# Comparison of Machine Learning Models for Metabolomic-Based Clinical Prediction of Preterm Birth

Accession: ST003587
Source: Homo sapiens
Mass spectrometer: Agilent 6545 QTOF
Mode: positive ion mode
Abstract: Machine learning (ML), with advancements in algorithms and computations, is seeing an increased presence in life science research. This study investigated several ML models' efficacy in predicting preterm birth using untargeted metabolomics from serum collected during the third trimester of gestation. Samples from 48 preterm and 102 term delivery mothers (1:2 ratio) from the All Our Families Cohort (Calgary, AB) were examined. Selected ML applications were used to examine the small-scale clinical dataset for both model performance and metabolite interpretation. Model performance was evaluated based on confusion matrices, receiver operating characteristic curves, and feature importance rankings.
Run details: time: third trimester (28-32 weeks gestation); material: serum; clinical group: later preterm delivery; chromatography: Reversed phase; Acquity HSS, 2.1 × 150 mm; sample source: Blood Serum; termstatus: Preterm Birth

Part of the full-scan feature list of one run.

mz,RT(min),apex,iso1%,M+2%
264.123,4.13,1.1e3,-,-
398.203,4.13,9.9e2,-,-
542.300,4.14,2.8e3,-,-
472.240,4.14,9.6e2,-,-
188.066,4.14,8.2e2,-,-
251.124,4.15,2.2e3,17,-
202.083,4.15,2.1e3,-,-
186.068,4.15,1.9e3,-,-
203.139,4.15,1.6e3,-,-
95.049,4.15,1.4e3,-,-
254.137,4.15,8.9e2,-,-
141.091,4.15,1.8e3,-,-
177.100,4.15,8.8e2,-,-
201.109,4.16,1.6e3,-,-
245.185,4.16,3.1e3,11,-
263.138,4.16,1.3e3,-,-
185.078,4.17,4.0e3,-,-
753.449,4.17,3.5e3,34,-
202.596,4.18,1.3e3,-,-
205.084,4.18,1.2e3,-,-
172.549,4.18,1.2e3,25,-
221.128,4.18,1.0e3,-,-
152.036,4.18,2.2e3,26,-
305.147,4.18,1.1e3,-,-
91.054,4.18,8.2e2,-,-
213.073,4.19,2.0e3,-,-
114.128,4.19,1.5e3,-,-
509.271,4.19,1.4e3,-,-
149.023,4.19,1.3e3,-,-
223.060,4.19,1.2e3,-,-
309.081,4.19,1.2e3,-,-
130.049,4.19,7.4e2,-,-
263.052,4.19,5.3e3,12,-
105.033,4.19,5.0e3,9,-
160.133,4.19,4.4e3,9,-
839.450,4.19,1.4e3,49,-
539.269,4.20,4.7e3,51,-
333.150,4.20,3.7e3,14,-
180.065,4.20,3.1e3,12,-
202.047,4.20,2.0e3,-,-
778.445,4.20,1.4e3,-,-
207.099,4.20,1.2e3,-,-
224.029,4.20,1.1e3,-,-
140.012,4.20,9.5e2,-,-
218.063,4.20,7.8e2,-,-
291.167,4.20,2.0e3,15,-
197.115,4.20,1.4e3,-,-
654.350,4.20,1.2e3,-,-
364.723,4.20,7.8e2,-,-
627.353,4.21,1.7e3,22,-
345.178,4.21,1.4e3,-,-
227.150,4.21,9.7e2,-,-
116.550,4.21,8.2e2,-,-
193.143,4.22,2.5e3,-,-
294.085,4.22,9.0e2,-,-
407.187,4.22,1.3e3,-,-
497.272,4.23,2.9e3,29,-
269.135,4.24,2.9e3,-,-
513.302,4.24,1.3e3,35,-
610.319,4.24,1.1e3,-,-
116.106,4.24,1.1e3,-,-
659.360,4.24,1.0e3,-,-
415.511,4.24,2.9e3,75,-
311.885,4.24,1.9e3,21,-
235.093,4.24,1.8e3,-,-
287.143,4.24,1.7e3,-,-
622.762,4.24,1.2e3,59,-
312.136,4.24,1.2e3,-,-
625.770,4.24,9.2e2,55,-
123.080,4.24,9.0e2,-,-
742.397,4.24,8.7e2,-,-
538.299,4.24,8.4e2,-,-
614.780,4.25,3.0e3,65,-
364.221,4.25,1.8e3,20,-
402.862,4.25,1.6e3,69,-
908.506,4.25,7.3e2,-,-
353.490,4.25,8.2e2,-,-
504.777,4.25,7.6e2,-,-
521.749,4.25,7.1e2,65,-
670.376,4.26,4.9e3,29,-
751.428,4.26,4.3e3,20,-
723.403,4.26,1.8e3,41,19
361.151,4.26,1.6e3,23,-
797.439,4.26,9.4e2,40,-
653.368,4.26,3.4e3,-,-
705.392,4.26,3.0e3,39,-
635.351,4.26,2.9e3,36,-
450.880,4.26,2.5e3,76,-
348.149,4.26,1.7e3,-,-
950.518,4.26,1.6e3,48,-
694.789,4.26,1.1e3,69,-
714.401,4.26,9.8e2,-,-
697.797,4.26,9.1e2,74,-
326.391,4.26,7.2e2,-,-
463.529,4.27,3.5e3,67,-
686.807,4.27,3.4e3,66,-
347.898,4.27,2.5e3,26,-
434.518,4.27,1.7e3,67,-
668.362,4.27,1.7e3,-,-
643.291,4.27,1.4e3,67,-
175.073,4.27,1.2e3,-,-
421.869,4.27,8.8e2,74,-
172.133,4.27,8.6e2,-,-
727.436,4.27,1.3e3,45,-
207.062,4.27,9.6e2,-,-
571.308,4.27,7.2e2,-,-
512.900,4.28,1.5e3,80,-
766.418,4.28,1.2e3,-,-
525.550,4.28,1.1e3,71,-
779.839,4.28,1.1e3,80,-
555.312,4.28,1.1e3,-,-
326.141,4.28,8.4e2,41,-
109.064,4.28,6.9e2,-,-
768.847,4.29,5.3e3,70,-
209.078,4.29,3.3e3,9,-
177.052,4.29,2.1e3,-,-
520.228,4.29,1.3e3,74,-
152.070,4.29,1.3e3,-,-
889.513,4.29,1.1e3,-,-
394.415,4.29,1.1e3,-,-
179.154,4.29,1.0e3,-,-
319.168,4.29,9.6e2,-,-
162.127,4.29,9.0e2,-,-
394.665,4.29,8.6e2,-,-
269.099,4.29,8.0e2,-,-
267.178,4.29,7.8e2,-,-
208.094,4.29,2.6e3,-,-
153.067,4.29,8.3e2,-,-
737.419,4.30,4.6e3,36,-
273.130,4.30,2.5e3,15,-
215.022,4.30,7.8e2,-,-
194.115,4.30,2.0e3,16,-
169.086,4.30,1.4e3,-,-
234.109,4.31,4.8e3,15,-
552.313,4.31,2.6e3,-,-
267.120,4.31,1.8e3,-,-
574.357,4.31,1.1e3,34,-
513.267,4.31,8.8e2,-,-
922.524,4.31,4.8e3,41,12
254.174,4.31,1.3e3,-,-
372.219,4.31,9.5e2,-,-
712.387,4.31,7.1e2,-,-
170.096,4.32,1.2e3,-,-
432.278,4.32,1.1e3,-,-
158.117,4.32,7.5e2,-,-
441.738,4.32,7.3e2,-,-
211.094,4.32,5.2e3,11,-
781.444,4.32,4.4e3,-,-
271.114,4.32,1.6e3,-,-
254.135,4.32,1.4e3,-,-
202.180,4.32,1.2e3,-,-
853.465,4.32,7.5e2,50,-
456.250,4.33,1.6e3,26,-
765.417,4.34,3.0e3,-,-
386.204,4.34,1.8e3,-,-
174.068,4.34,1.4e3,-,-
763.794,4.34,1.2e3,-,-
377.407,4.34,1.0e3,-,-
774.283,4.34,8.3e2,70,-
771.276,4.34,7.4e2,72,-
682.377,4.34,7.1e2,60,-
780.432,4.34,7.1e2,-,-
752.303,4.35,4.8e3,71,-
755.311,4.35,3.6e3,77,-
876.484,4.35,2.9e3,43,-
496.549,4.35,2.0e3,81,-
214.105,4.35,1.9e3,-,-
507.194,4.35,1.8e3,53,-
766.301,4.35,1.5e3,65,-
514.519,4.35,9.9e2,76,-
179.067,4.35,1.1e3,-,-
380.648,4.35,7.8e2,-,-
400.219,4.36,2.0e3,-,-
419.755,4.36,1.8e3,54,-
779.431,4.36,1.6e3,-,-
763.293,4.36,1.4e3,-,-
136.075,4.36,1.1e3,-,-
418.229,4.36,1.1e3,26,-
862.495,4.36,3.2e3,22,14
583.309,4.36,1.2e3,46,-
114.091,4.37,2.0e3,-,-
430.747,4.37,1.1e3,-,-
247.141,4.37,9.2e2,-,-
183.033,4.37,7.1e2,-,-
782.447,4.37,1.5e3,-,-
620.340,4.37,1.3e3,41,-
333.150,4.37,9.9e2,-,-
624.336,4.37,8.1e2,-,-
189.050,4.37,7.6e2,-,-
173.107,4.38,1.4e3,-,-
987.558,4.38,1.3e3,49,-
243.119,4.38,1.2e3,-,-
120.055,4.38,1.1e3,-,-
166.122,4.38,9.3e2,-,-
825.469,4.38,9.1e2,51,-
303.140,4.39,5.5e3,12,-
248.125,4.39,9.7e2,-,-
816.460,4.39,1.7e3,50,-
161.057,4.40,1.0e3,-,-
721.389,4.40,1.0e3,-,-
